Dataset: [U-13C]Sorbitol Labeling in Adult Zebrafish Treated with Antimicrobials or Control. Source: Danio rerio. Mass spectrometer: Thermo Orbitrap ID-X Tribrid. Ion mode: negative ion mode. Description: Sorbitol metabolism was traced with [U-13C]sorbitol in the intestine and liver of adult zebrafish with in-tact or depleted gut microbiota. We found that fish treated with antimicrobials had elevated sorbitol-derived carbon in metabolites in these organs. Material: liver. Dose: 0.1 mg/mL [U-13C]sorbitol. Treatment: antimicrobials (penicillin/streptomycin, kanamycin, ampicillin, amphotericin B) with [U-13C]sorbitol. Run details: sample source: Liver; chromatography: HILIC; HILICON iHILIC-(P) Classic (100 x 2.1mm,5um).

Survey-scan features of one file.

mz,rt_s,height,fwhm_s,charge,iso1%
352.213,123,1.0e4,23,-,-
116.931,123,9.3e3,5,-,-
99.020,123,7.8e3,35,-,-
155.071,123,6.7e3,15,-,-
397.187,123,6.0e3,13,-,-
172.901,123,4.0e3,12,-,-
147.066,123,5.0e3,17,-,-
74.025,123,3.6e3,11,-,-
327.180,123,3.5e3,5,-,-
350.108,123,3.4e3,11,-,-
96.971,123,3.0e3,5,-,-
121.031,124,1.2e4,3,-,-
189.113,124,8.0e3,15,-,-
96.960,124,6.3e3,6,-,-
172.106,124,6.2e3,9,-,-
105.019,124,5.8e3,11,-,-
118.918,124,4.4e3,17,-,-
772.528,124,4.0e3,6,-,-
237.124,124,3.7e3,6,-,-
87.045,124,3.7e3,3,-,-
180.033,124,2.3e4,9,-,-
117.929,124,1.7e4,6,-,-
248.079,124,5.7e3,12,-,-
391.021,124,4.1e3,11,-,-
790.539,125,3.6e4,12,1,51
764.522,125,1.8e4,11,1,54
746.513,125,1.2e4,9,1,44
788.523,125,1.2e4,11,1,62
75.009,125,1.0e4,21,-,-
117.056,125,9.9e3,2,-,-
135.945,125,7.5e3,17,-,-
102.056,125,7.2e3,22,-,-
170.996,125,7.0e3,9,-,-
389.164,125,5.7e3,3,-,-
256.064,125,5.1e3,13,-,-
101.061,125,4.9e3,3,-,-
199.134,125,4.7e3,19,-,-
767.542,125,4.4e3,12,-,-
272.097,125,4.3e3,14,-,-
106.041,125,4.1e3,3,-,-
